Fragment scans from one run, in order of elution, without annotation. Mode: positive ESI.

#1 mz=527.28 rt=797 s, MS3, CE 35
{"peak_list": [[203.200,201],[207.572,423],[347.060,3672],[365.050,10000],[366.036,349],[467.119,4714],[468.317,671]]}

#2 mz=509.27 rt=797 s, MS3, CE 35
{"peak_list": [[185.043,121],[347.148,10000],[491.529,270]]}

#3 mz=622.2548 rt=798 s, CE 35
{"peak_list": [[270.895,709],[280.176,254],[288.855,1121],[306.892,253],[325.062,10000],[342.655,198],[366.273,101],[373.913,100],[442.192,190],[460.080,671],[486.356,556],[487.069,1614],[504.777,307],[603.608,109],[604.245,1350],[615.962,146]]}

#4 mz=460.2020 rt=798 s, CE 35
{"peak_list": [[145.066,1417],[192.142,215],[244.157,1963],[272.089,597],[277.165,308],[288.924,2590],[297.067,840],[297.941,7466],[306.752,217],[313.055,386],[314.266,213],[323.130,426],[324.882,3801],[330.275,969],[334.102,707],[340.183,458],[342.827,715],[345.671,362],[356.848,458],[361.985,1362],[379.125,549],[382.956,1120],[384.858,1169],[389.195,256],[394.399,1619],[398.265,2507],[402.933,334],[407.426,482],[424.038,557],[428.812,848],[442.058,10000],[443.347,2041],[448.883,1879]]}

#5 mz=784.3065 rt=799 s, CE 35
{"peak_list": [[253.250,170],[271.300,135],[288.828,1849],[325.085,10000],[435.392,133],[444.475,108],[486.854,6562],[490.782,108],[503.546,223],[504.664,322],[527.176,127],[578.161,183],[604.147,115],[611.283,157],[622.206,127],[648.273,362],[648.927,1075],[659.058,217],[660.658,121],[666.989,1080],[745.669,101],[748.098,335],[766.155,482]]}

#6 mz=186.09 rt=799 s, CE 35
{"peak_list": [[114.927,275],[120.047,181],[126.040,133],[140.039,6753],[158.022,5908],[164.893,140],[168.005,10000],[177.054,121]]}

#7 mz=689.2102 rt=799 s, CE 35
{"peak_list": [[275.060,137],[305.040,271],[347.176,2274],[348.310,117],[352.041,162],[365.160,2410],[467.306,812],[480.137,109],[509.199,8057],[510.366,651],[527.187,10000],[528.247,1218],[569.273,533],[611.366,132],[629.289,6865],[630.281,579],[668.033,159],[671.347,1460]]}

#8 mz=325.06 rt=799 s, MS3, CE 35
{"peak_list": [[162.895,6538],[258.911,4939],[288.859,10000],[307.052,4441]]}

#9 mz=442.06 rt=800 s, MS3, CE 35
{"peak_list": [[173.640,1658],[203.949,2020],[252.301,2788],[268.279,2949],[287.257,1722],[294.951,4675],[311.055,1429],[314.271,1428],[330.384,1272],[344.033,3838],[396.341,1197],[398.370,2659],[405.787,2457],[424.249,10000],[425.306,1647]]}

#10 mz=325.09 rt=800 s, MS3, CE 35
{"peak_list": [[162.953,10000]]}

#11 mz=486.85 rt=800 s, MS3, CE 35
{"peak_list": [[191.241,1401],[325.219,10000]]}

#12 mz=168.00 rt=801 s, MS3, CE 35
{"peak_list": [[111.851,101],[126.042,1278],[139.987,10000],[158.089,233]]}

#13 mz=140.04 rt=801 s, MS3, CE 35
{"peak_list": [[111.955,10000]]}

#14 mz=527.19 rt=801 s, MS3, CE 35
{"peak_list": [[305.229,870],[335.377,340],[347.200,3149],[365.227,10000],[366.336,1436],[437.259,477],[467.263,7256],[468.384,157],[509.189,1643]]}

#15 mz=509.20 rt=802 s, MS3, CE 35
{"peak_list": [[347.202,10000],[348.150,201],[443.363,136],[479.447,422]]}

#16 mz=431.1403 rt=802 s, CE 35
{"peak_list": [[137.005,10000],[298.813,171],[412.689,121],[413.377,205]]}

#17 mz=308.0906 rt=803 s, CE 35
{"peak_list": [[143.830,281],[161.925,2445],[178.933,10000],[233.066,2008],[245.109,123],[272.123,132],[290.119,758],[291.050,104]]}

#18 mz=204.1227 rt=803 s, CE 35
{"peak_list": [[59.996,392],[84.858,4094],[144.858,10000]]}

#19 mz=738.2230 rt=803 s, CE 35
{"peak_list": [[308.139,10000],[431.033,2600],[481.054,2859],[484.450,2810],[496.290,1487],[522.488,5840],[534.549,1378],[572.272,1742],[573.276,7778],[602.491,2163],[606.487,4575],[609.356,2651],[623.423,1009],[645.536,1737],[648.287,1274],[674.221,2074],[716.149,3274],[719.560,1792],[721.201,778]]}

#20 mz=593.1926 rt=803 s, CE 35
{"peak_list": [[250.724,146],[268.884,182],[298.931,995],[308.094,171],[324.926,229],[348.215,146],[356.199,153],[359.079,145],[384.254,134],[390.192,133],[398.922,175],[411.345,244],[422.240,165],[431.079,10000],[438.887,289],[444.850,136],[457.242,404],[459.163,238],[460.079,396],[460.960,496],[471.422,175],[476.214,136],[487.844,150],[492.150,221],[493.571,231],[509.421,337],[515.291,130],[532.369,310],[534.539,334],[535.994,298],[542.605,149],[543.946,322],[556.471,301],[574.369,793],[575.385,1289],[583.359,408]]}

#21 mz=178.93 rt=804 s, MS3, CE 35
{"peak_list": [[75.858,184],[161.919,10000]]}

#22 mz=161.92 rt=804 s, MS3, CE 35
{"peak_list": [[115.989,1152],[143.847,10000]]}

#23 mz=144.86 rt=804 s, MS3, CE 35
{"peak_list": [[84.976,10000],[127.120,247]]}

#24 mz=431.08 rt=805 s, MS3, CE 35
{"peak_list": [[137.047,10000]]}

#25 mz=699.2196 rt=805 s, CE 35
{"peak_list": [[268.834,181],[431.036,10000],[563.133,504],[569.488,449],[570.568,133],[578.040,190],[600.629,100],[657.149,117],[680.476,417],[681.546,293],[684.630,226],[690.760,108]]}

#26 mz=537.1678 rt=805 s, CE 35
{"peak_list": [[268.906,10000],[401.064,289],[404.894,324],[408.210,150]]}

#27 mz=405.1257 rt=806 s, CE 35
{"peak_list": [[130.147,2993],[182.158,3896],[212.138,2245],[218.255,1860],[224.184,10000],[239.219,1627],[246.052,1630],[250.252,1439],[256.230,1105],[258.080,2147],[267.276,3044],[269.188,4399],[274.130,1827],[288.172,689],[289.184,5464],[291.158,771],[313.209,2303],[317.308,576],[330.180,2388],[335.409,5708],[343.172,3657],[347.195,1000],[351.409,892],[352.009,2382],[353.253,952],[358.906,2566],[360.006,9902],[361.441,2062],[370.427,743],[373.403,1632],[375.192,1160],[387.423,4785],[388.454,1316],[391.733,9033],[395.926,3867],[398.705,5576]]}

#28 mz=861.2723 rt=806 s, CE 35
{"peak_list": [[395.258,944],[439.201,532],[449.402,1646],[479.507,1157],[531.427,1068],[550.534,902],[551.355,4016],[560.358,812],[561.703,725],[603.420,753],[614.342,2427],[615.530,2781],[616.574,1592],[649.982,2015],[665.422,988],[690.736,1359],[692.668,1082],[693.534,749],[697.591,757],[713.829,698],[714.619,1631],[724.840,765],[732.298,5479],[738.752,846],[745.494,3237],[746.664,1276],[762.713,1941],[763.699,1571],[771.747,1067],[783.439,731],[792.781,956],[820.098,639],[825.515,1093],[842.416,10000],[843.478,6436],[844.413,2605]]}

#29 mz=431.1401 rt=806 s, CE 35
{"peak_list": [[136.894,10000],[140.899,230],[168.982,269],[170.145,124],[246.067,443],[268.998,143],[283.067,175],[287.251,132],[310.699,118],[327.792,208],[337.360,135],[343.282,174],[366.014,183],[367.398,115],[372.776,113],[385.210,126],[394.804,815],[395.483,254],[398.166,186],[404.762,158],[412.319,378],[413.343,1033],[422.250,367],[422.865,158]]}

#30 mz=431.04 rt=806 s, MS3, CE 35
{"peak_list": [[136.893,10000],[268.945,1316],[298.433,115],[344.207,344],[408.947,163]]}

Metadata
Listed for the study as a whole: food metagenome, blank sample
MS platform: LTQ-FT (Thermo Fisher Scientific)
This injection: food: Pork sausage Vienna; organism: food metagenome
Study: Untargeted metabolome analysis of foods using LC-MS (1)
